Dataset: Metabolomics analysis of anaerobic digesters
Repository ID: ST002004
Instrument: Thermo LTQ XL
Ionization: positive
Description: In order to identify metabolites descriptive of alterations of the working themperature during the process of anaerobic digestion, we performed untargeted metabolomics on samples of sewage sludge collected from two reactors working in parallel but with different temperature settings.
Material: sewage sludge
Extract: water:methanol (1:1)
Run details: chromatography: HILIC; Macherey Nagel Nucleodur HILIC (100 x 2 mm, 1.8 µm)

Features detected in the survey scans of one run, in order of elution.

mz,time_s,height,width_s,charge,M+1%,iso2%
499.778,506,1.5e4,13,2,84,-
309.098,506,1.4e4,13,-,-,-
559.862,506,9.1e3,8,-,-,-
534.392,507,2.0e4,9,-,-,-
544.856,507,1.6e4,11,2,101,-
253.118,507,9.0e3,31,-,-,-
87.091,507,7.9e3,8,-,-,-
314.280,508,2.1e4,5,-,-,-
453.285,508,1.8e4,14,-,-,-
326.066,508,1.5e4,28,-,-,-
359.228,508,1.3e4,7,-,-,-
164.103,509,2.0e4,5,-,-,-
533.842,509,1.6e4,10,-,-,-
229.154,509,9.7e3,18,-,-,-
60.044,510,2.8e5,3,-,-,-
164.117,510,2.3e4,10,-,-,-
286.106,510,2.1e4,16,-,-,-
475.298,510,2.1e4,12,-,-,-
521.791,510,1.7e4,13,-,-,-
114.091,510,1.7e4,13,-,-,-
336.192,510,1.3e4,13,-,-,-
310.092,510,1.1e4,22,-,-,-
511.326,511,3.4e4,10,1,31,-
401.275,511,1.5e4,4,-,-,-
507.775,511,8.8e3,8,-,-,-
81.044,511,8.6e3,7,-,-,-
120.080,511,1.3e4,4,-,-,-
567.372,511,8.7e3,5,-,-,-
463.751,511,8.1e3,8,-,-,-
131.162,512,1.0e4,10,-,-,-
286.130,512,9.6e3,7,-,-,-
316.986,512,8.2e3,11,-,-,-
287.117,513,2.1e5,66,-,-,-
511.828,513,2.2e4,10,2,48,-
497.311,514,2.2e4,11,2,40,-
485.763,514,1.3e4,13,-,-,-
109.076,514,9.9e3,11,-,-,-
81.987,515,2.0e4,11,-,-,-
60.057,515,1.1e4,5,-,-,-
126.022,516,4.0e4,8,-,-,-
332.218,516,2.5e4,31,-,-,-
330.042,516,1.9e4,12,-,-,-
325.073,517,2.0e4,10,-,-,-
543.805,517,1.5e4,15,2,78,-
316.223,518,3.5e4,16,-,-,-
533.340,518,3.2e4,9,1,22,-
455.348,518,1.2e4,9,-,-,-
566.869,518,8.1e3,5,-,-,-
126.021,519,5.1e4,19,-,-,-
120.966,519,2.8e4,14,-,-,-
384.083,519,1.2e4,5,-,-,-
286.098,519,1.0e4,24,-,-,-
588.882,519,9.7e3,12,-,-,-
256.939,520,7.9e3,6,-,-,-
64.015,520,3.5e5,20,-,-,-
74.096,520,1.3e5,49,-,-,-
529.789,520,1.1e4,14,-,-,-
187.036,520,9.9e3,20,-,-,-
555.353,521,2.7e4,9,2,55,-
117.113,521,2.6e4,23,-,-,-
118.086,521,2.1e4,10,-,-,-
104.992,521,1.9e4,39,-,-,-
565.818,521,1.4e4,10,-,-,-
286.129,521,1.3e4,8,-,-,-
499.383,521,1.3e4,4,-,-,-
112.895,521,1.1e4,33,-,-,-
60.349,521,8.9e3,27,-,-,-
345.213,522,1.3e4,12,-,-,-
158.153,522,1.0e4,21,-,-,-
158.985,522,8.9e3,8,-,-,-
60.044,523,3.5e5,6,-,-,-
86.096,523,6.2e4,6,-,-,-
288.117,523,2.5e4,13,-,-,-
519.324,523,1.4e4,15,-,-,-
164.106,524,2.6e4,10,-,-,-
318.202,524,2.0e4,22,-,-,-
289.113,524,1.3e4,8,-,-,-
64.015,526,3.7e5,5,-,-,-
555.355,526,1.4e4,11,-,-,-
123.094,526,9.9e3,9,-,-,-
153.032,527,2.3e4,16,-,-,-
151.096,527,8.6e3,28,-,-,-
370.295,527,8.2e3,18,-,-,-
217.154,529,4.4e4,12,1,15,-
130.108,529,3.1e4,8,-,-,-
309.098,529,1.5e4,14,-,-,-
268.097,529,3.3e4,13,-,-,-
325.073,529,2.8e4,13,-,-,-
577.366,529,1.8e4,16,2,57,-
132.104,529,1.6e4,7,-,-,-
541.338,529,1.4e4,13,-,-,-
403.255,529,9.4e3,11,-,-,-
305.087,529,8.0e3,13,-,-,-
60.044,530,3.1e5,10,-,-,-
181.028,530,1.6e5,94,1,7,-
359.228,530,2.1e4,10,-,-,-
288.119,530,1.5e4,11,-,-,-
599.379,530,1.3e4,28,-,-,-
587.831,530,1.3e4,7,-,-,-
387.260,530,1.2e4,26,-,-,-
609.174,530,8.7e3,13,-,-,-
286.106,531,2.4e4,18,-,-,-
237.123,531,1.6e4,10,-,-,-
240.999,531,1.1e4,22,-,-,-
158.012,532,2.7e4,17,-,-,-
609.844,532,1.3e4,17,-,-,-
373.244,533,1.9e4,27,-,-,-
342.238,533,1.1e4,6,-,-,-
269.100,534,1.0e4,13,-,-,-
74.096,535,1.2e5,26,-,-,-
132.104,535,1.5e4,9,-,-,-
114.091,535,1.2e4,16,-,-,-
563.351,535,9.6e3,25,-,-,-
140.001,536,1.8e5,41,-,-,-
325.072,536,3.1e4,13,-,-,-
288.191,536,1.4e4,29,-,-,-
60.057,536,1.1e4,10,-,-,-
86.096,537,9.1e4,13,-,-,-
233.149,539,8.1e4,13,-,-,-
302.207,539,4.1e4,8,-,-,-
621.392,539,2.1e4,13,-,-,-
289.113,539,1.5e4,27,-,-,-
139.050,539,1.1e4,19,-,-,-
274.274,539,9.5e3,6,-,-,-
88.075,540,1.3e5,72,-,-,-
120.966,540,6.2e4,14,-,-,-
306.263,540,1.2e4,13,-,-,-
571.220,540,8.9e3,5,-,-,-
182.081,541,6.3e4,12,-,-,-
326.068,541,3.0e4,22,-,-,-
297.991,541,1.7e4,52,-,-,-
222.005,541,1.5e4,44,-,-,-
304.186,541,1.2e4,13,-,-,-
80.993,541,1.0e4,21,-,-,-
104.992,542,3.7e4,17,-,-,-
286.120,542,3.5e4,19,-,-,-
286.107,542,3.1e4,5,-,-,-
105.042,542,1.4e4,27,-,-,-
325.072,543,3.3e4,7,-,-,-
319.136,543,1.5e4,17,-,-,-
621.894,543,1.3e4,17,-,-,-
631.858,543,8.2e3,9,-,-,-
158.985,543,8.1e3,31,-,-,-
120.966,544,8.3e4,33,-,-,-
316.985,544,1.2e4,39,-,-,-
98.975,544,1.1e4,13,-,-,-
141.005,544,1.0e4,8,-,-,-
195.043,544,9.4e3,24,-,-,-
199.039,545,3.0e4,42,-,-,-
398.002,545,1.5e4,7,-,-,-
183.047,545,1.3e4,28,-,-,-
104.107,545,8.8e3,8,-,-,-
267.172,545,8.6e3,37,-,-,-
150.058,546,5.5e4,14,-,-,-
286.106,546,3.7e4,22,-,-,-
162.148,546,2.9e4,9,-,-,-
146.094,546,2.0e4,11,-,-,-
112.895,546,1.3e4,31,-,-,-
155.087,546,1.1e4,22,-,-,-
262.981,546,7.9e3,41,-,-,-
180.978,547,4.1e4,52,-,-,-
153.090,547,2.8e4,19,-,-,-
60.349,547,9.8e3,33,-,-,-
237.944,547,9.1e3,21,-,-,-
214.083,547,8.6e3,16,-,-,-
643.406,547,1.7e4,8,-,-,-
124.095,547,1.1e4,13,-,-,-
59.073,547,1.1e4,30,-,-,-
223.107,547,9.3e3,13,-,-,-
335.110,548,1.2e4,19,-,-,-
348.053,548,1.1e4,38,-,-,-
117.113,549,6.1e4,20,-,-,-
310.092,549,1.5e4,22,-,-,-
479.276,549,1.1e4,19,-,-,-
275.110,549,9.8e3,20,-,-,-
324.061,549,8.7e3,6,-,-,-
269.097,549,8.2e3,4,-,-,-
81.988,550,3.4e4,52,-,-,-
105.042,550,1.4e4,13,-,-,-
184.045,550,1.1e4,5,-,-,-
345.213,550,8.9e3,21,-,-,-
203.139,551,9.3e4,11,1,17,-
324.061,551,1.1e4,31,-,-,-
182.031,551,9.5e3,27,-,-,-
59.061,552,5.1e4,4,-,-,-
59.062,552,1.6e4,4,-,-,-
60.057,553,1.8e4,13,-,-,-
166.114,553,1.1e4,21,-,-,-
164.106,554,3.4e4,8,-,-,-
240.999,554,1.6e4,50,-,-,-
254.157,554,1.3e4,56,-,-,-
158.996,555,6.6e4,58,-,-,-
158.012,555,3.2e4,45,-,-,-
96.921,555,1.1e4,42,-,-,-
284.085,555,9.3e3,6,-,-,-
382.028,555,9.1e3,35,-,-,-
179.048,555,7.2e4,14,-,-,-
86.096,555,1.4e4,5,-,-,-
241.049,555,1.3e4,23,-,-,-
455.348,555,1.3e4,18,-,-,-
104.107,555,1.1e4,23,-,-,-
317.218,555,9.4e3,15,-,-,-
81.044,555,9.1e3,27,-,-,-
64.016,556,3.0e5,5,-,-,-
192.141,556,1.0e5,31,1,8,-
330.042,556,1.7e4,25,-,-,-
294.929,556,1.1e4,37,-,-,-
59.059,557,4.4e4,8,-,-,-
268.098,557,3.4e4,8,-,-,-
217.004,557,1.2e4,13,-,-,-
219.017,558,6.6e4,52,-,-,-
196.952,558,6.5e4,49,-,-,-
326.066,558,4.3e4,38,-,-,-
304.063,558,2.7e4,13,-,-,-
260.044,558,1.9e4,4,-,-,-
286.102,558,1.8e4,3,-,-,-
379.136,558,1.7e4,13,-,-,-
286.126,558,1.7e4,25,-,-,-
138.938,558,1.6e4,33,-,-,-
398.002,558,1.4e4,15,-,-,-
665.419,558,1.2e4,17,-,-,-
246.144,558,1.1e4,13,-,-,-
158.986,558,1.1e4,7,-,-,-
311.096,558,1.0e4,6,-,-,-
247.166,558,1.0e4,21,-,-,-
324.992,559,1.6e4,11,-,-,-
237.944,559,9.4e3,14,-,-,-
287.036,560,7.4e4,16,-,-,-
204.141,560,2.5e4,73,-,-,-
354.941,560,1.4e4,15,-,-,-
363.162,561,1.3e4,17,-,-,-
86.096,561,1.2e4,11,-,-,-
112.895,561,1.1e4,29,-,-,-
96.922,561,8.9e3,5,-,-,-
326.073,561,8.6e3,7,-,-,-
60.044,562,3.1e5,13,-,-,-
136.940,562,1.2e5,47,-,-,-
701.493,562,1.4e4,15,-,-,-
256.964,562,1.3e4,79,-,-,-
146.165,562,9.1e3,15,-,-,-
170.128,563,9.0e4,18,-,-,-
237.090,563,9.6e3,22,-,-,-
223.074,564,2.9e4,13,-,-,-
200.026,564,8.8e3,12,-,-,-
105.042,564,1.7e4,13,-,-,-
423.162,564,1.2e4,12,-,-,-
687.431,564,1.2e4,8,-,-,-
60.044,566,3.1e5,9,-,-,-
286.097,566,1.9e4,10,-,-,-
151.096,566,1.1e4,18,-,-,-
274.274,566,9.5e3,31,-,-,-
315.031,566,9.2e3,12,-,-,-
80.993,566,8.8e3,12,-,-,-
184.045,566,7.8e3,12,-,-,-
165.109,567,1.6e5,23,-,-,-
140.001,567,1.6e5,22,-,-,-
192.141,567,9.7e4,30,-,-,-
325.073,567,5.9e4,24,-,-,-
219.134,567,4.4e4,20,-,-,-
81.988,567,4.0e4,28,-,-,-
201.026,567,2.8e4,56,-,-,-
384.082,567,2.8e4,22,-,-,-
278.955,567,1.9e4,25,-,-,-
290.171,567,1.6e4,10,-,-,-
256.973,567,1.6e4,38,-,-,-
338.967,567,1.3e4,34,-,-,-
178.125,568,4.0e4,40,-,-,-
286.106,568,3.8e4,20,-,-,-
430.302,568,2.7e4,12,-,-,-
77.071,568,8.5e3,20,-,-,-
96.921,569,9.8e3,13,-,-,-
72.080,571,2.0e4,6,-,-,-
274.176,571,1.7e4,16,-,-,-
394.231,571,1.1e4,20,-,-,-
286.134,571,9.8e3,4,-,-,-
479.276,571,8.9e3,27,-,-,-
88.075,572,1.5e5,25,-,-,-
322.074,572,4.9e4,17,-,-,-
218.033,572,3.4e4,51,-,-,-
286.100,572,2.6e4,19,-,-,-
305.087,572,1.4e4,35,-,-,-
203.139,573,1.0e5,14,-,-,-
212.086,573,2.5e4,24,-,-,-
193.144,573,1.1e4,26,-,-,-
220.075,573,8.5e3,16,-,-,-
118.086,574,3.7e5,6,-,-,-
60.044,574,2.9e5,4,-,-,-
305.047,574,1.0e5,13,1,9,-
145.108,574,3.5e4,8,-,-,-
349.084,574,3.2e4,15,-,-,-
370.014,574,2.9e4,11,-,-,-
204.016,574,1.2e4,25,-,-,-
398.002,574,1.2e4,8,-,-,-
391.284,574,8.8e3,25,-,-,-
268.097,575,4.5e4,17,-,-,-
334.053,575,2.1e4,16,-,-,-
72.080,575,2.0e4,12,-,-,-
553.208,575,1.2e4,22,-,-,-
270.094,575,1.0e4,10,-,-,-
325.073,576,6.9e4,5,-,-,-
104.992,576,2.9e4,8,-,-,-
333.061,576,1.8e4,14,-,-,-
183.047,576,1.6e4,16,-,-,-
287.122,576,1.4e4,6,-,-,-
222.152,576,1.3e4,29,-,-,-
164.122,576,1.1e4,11,-,-,-
286.183,576,9.5e3,26,-,-,-
327.029,576,8.3e3,8,-,-,-
60.057,576,8.2e3,12,-,-,-
463.303,577,8.8e3,14,-,-,-
256.939,578,1.6e4,22,-,-,-
286.044,578,9.4e3,20,-,-,-
60.044,579,3.2e5,5,-,-,-
130.159,579,2.6e5,12,-,-,-
165.109,579,2.1e5,11,1,6,-
74.096,579,1.9e5,39,-,-,-
178.125,579,4.5e4,17,-,-,-
310.092,579,2.7e4,16,-,-,-
593.201,579,2.6e4,18,-,-,-
260.160,579,2.3e4,16,-,-,-
343.003,579,1.5e4,17,-,-,-
354.040,579,1.4e4,12,-,-,-
214.083,579,1.4e4,15,-,-,-
221.095,579,9.9e3,11,-,-,-
332.058,580,3.0e5,14,-,-,-
316.063,580,1.7e4,17,-,-,-
77.071,580,1.2e4,8,-,-,-
304.186,580,1.1e4,15,-,-,-
288.122,580,1.0e4,12,-,-,-
419.277,580,9.2e3,16,-,-,-
166.086,580,8.0e3,14,-,-,-
170.128,581,4.4e4,10,-,-,-
309.099,581,3.1e4,38,-,-,-
164.104,581,2.4e4,8,-,-,-
286.127,581,1.7e4,21,-,-,-
165.115,581,1.3e4,24,-,-,-
207.159,581,1.2e4,26,-,-,-
120.966,581,7.9e4,12,-,-,-
60.044,582,3.4e5,8,-,-,-
88.075,582,1.8e5,43,-,-,-
224.070,583,3.7e4,20,-,-,-
104.992,583,2.4e4,5,-,-,-
183.047,583,1.2e4,5,-,-,-
205.118,583,1.2e4,12,-,-,-
104.107,583,1.1e4,4,-,-,-
391.284,583,8.9e3,8,-,-,-
123.091,584,1.5e5,11,1,6,-
189.123,584,5.2e4,11,-,-,-
286.106,584,5.1e4,20,-,-,-
247.057,584,3.7e4,8,-,-,-
316.986,584,1.7e4,4,-,-,-
112.896,584,1.2e4,18,-,-,-
326.068,585,5.5e4,22,-,-,-
197.059,585,3.8e4,12,-,-,-
138.938,585,1.0e4,5,-,-,-
620.398,585,8.9e3,4,-,-,-
165.109,586,3.3e5,4,-,-,-
609.176,586,3.7e4,13,-,-,-
131.162,586,1.5e4,39,-,-,-
246.145,586,1.1e4,18,-,-,-
269.098,586,1.1e4,6,-,-,-
158.985,586,9.5e3,25,-,-,-
449.216,587,1.4e5,4,-,-,-
263.178,587,1.1e5,4,-,-,-
281.189,587,7.4e4,4,-,-,-
119.089,587,2.5e4,5,-,-,-
363.006,587,1.2e4,6,-,-,-
146.093,588,1.8e4,15,-,-,-
320.083,588,1.8e4,4,-,-,-
571.219,588,1.4e4,7,-,-,-
146.099,588,1.2e4,29,-,-,-
268.083,588,9.4e3,18,-,-,-
288.117,589,4.0e4,12,-,-,-
146.094,589,2.3e4,10,-,-,-
164.098,589,1.2e4,9,-,-,-
401.036,589,1.1e4,16,-,-,-
320.114,589,2.1e4,6,-,-,-
598.416,589,1.4e4,8,-,-,-
303.039,590,2.4e4,16,-,-,-
269.101,590,2.0e4,8,-,-,-
303.027,590,1.7e4,9,-,-,-
303.083,591,6.0e4,21,-,-,-
268.098,591,3.5e4,9,-,-,-
303.089,591,3.1e4,16,-,-,-
303.094,591,2.4e4,16,-,-,-
303.124,591,2.0e4,8,-,-,-
115.086,591,1.3e4,8,-,-,-
268.103,592,1.0e5,30,1,15,-
304.063,592,5.0e4,11,-,-,-
305.057,592,2.4e4,8,-,-,-
320.080,592,1.8e4,4,-,-,-
630.669,592,1.7e4,8,-,-,-
319.928,592,1.5e4,13,3,94,-
320.118,592,1.2e4,12,-,-,-
605.127,593,2.9e5,13,1,17,17
288.117,593,3.7e4,4,-,-,-
321.090,593,3.6e4,15,-,-,-
361.121,593,1.4e4,14,-,-,-
304.296,593,1.1e4,16,-,-,-
306.264,593,1.1e4,9,-,-,-
